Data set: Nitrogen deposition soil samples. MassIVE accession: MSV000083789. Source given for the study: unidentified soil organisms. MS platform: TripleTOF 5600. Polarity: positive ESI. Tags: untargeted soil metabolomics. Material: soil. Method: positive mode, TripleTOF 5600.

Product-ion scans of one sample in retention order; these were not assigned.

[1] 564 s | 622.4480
Peak m/z	312.318	311.314	313.319	310.310	293.286	294.288	295.292	276.277	622.440	275.272	277.280	83.087	97.102	123.120
RelativeIntensity	999	415	348	339	144	121	115	113	91	85	80	64	50	50

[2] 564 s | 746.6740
Peak m/z	665.589	401.346	384.319	701.611	683.606	701.647	667.534	437.343	419.386	419.411	746.672	411.377	711.500	367.306
RelativeIntensity	999	522	519	422	312	115	74	55	43	39	31	31	30	29

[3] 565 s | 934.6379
Peak m/z	934.641	749.423	527.299	693.367	731.414	637.299	471.239	415.176	675.352	581.238	805.494	563.225	619.288	639.432
RelativeIntensity	999	505	447	344	316	264	247	230	195	185	178	131	118	93

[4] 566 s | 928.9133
Peak m/z	310.311	619.607	293.284	687.513	275.273	687.479	574.443
RelativeIntensity	999	509	123	66	52	35	22

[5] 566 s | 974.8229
Peak m/z	665.522	245.187	552.441	421.342	310.314	439.355	358.264	637.521	393.348	227.177	647.523	86.098	358.282
RelativeIntensity	999	202	151	142	96	47	36	30	28	28	26	25	23

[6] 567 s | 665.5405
Peak m/z	647.640	245.185	384.326	421.340	552.440	86.098	401.353	393.344	381.384	199.180	637.517	383.399	439.349	227.177
RelativeIntensity	999	615	557	497	399	388	319	276	220	167	162	153	148	130

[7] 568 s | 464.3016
Peak m/z	147.081	464.295	107.049	181.084	411.379	133.068	74.097	105.069	237.142	119.090	121.066	109.103
RelativeIntensity	999	946	825	701	446	443	424	366	339	180	121	57

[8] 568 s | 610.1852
Peak m/z	610.187	355.087	301.151	355.076	575.452	592.521	423.367	266.999	281.049	400.983	221.083	431.379	415.034	424.387
RelativeIntensity	999	806	531	415	412	359	354	319	309	295	292	255	200	152

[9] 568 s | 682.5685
Peak m/z	646.631	664.639	382.388	665.517	381.383	245.186	365.360	552.434	100.112	364.356	310.311	421.343	86.097	393.349
RelativeIntensity	999	261	223	170	167	66	63	44	42	41	36	35	32	26

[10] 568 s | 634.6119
Peak m/z	310.308	293.295	135.119	275.291	114.088	275.274	83.090	197.183	128.106	149.133	111.117	364.220	198.184	111.082
RelativeIntensity	999	109	92	67	65	53	44	37	36	36	34	30	30	28

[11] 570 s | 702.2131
Peak m/z	666.601	385.331	402.357	684.610	384.328	355.072	401.354	371.100	341.019	665.594	445.121	281.055	429.088	267.001
RelativeIntensity	999	309	258	210	172	122	102	81	75	73	65	56	54	42

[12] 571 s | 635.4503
Peak m/z	177.055	617.429	635.455	145.029	617.456	600.465	321.131	377.187	618.436	615.527	251.095	135.119	79.062
RelativeIntensity	999	590	571	302	223	77	63	61	39	39	37	27	21
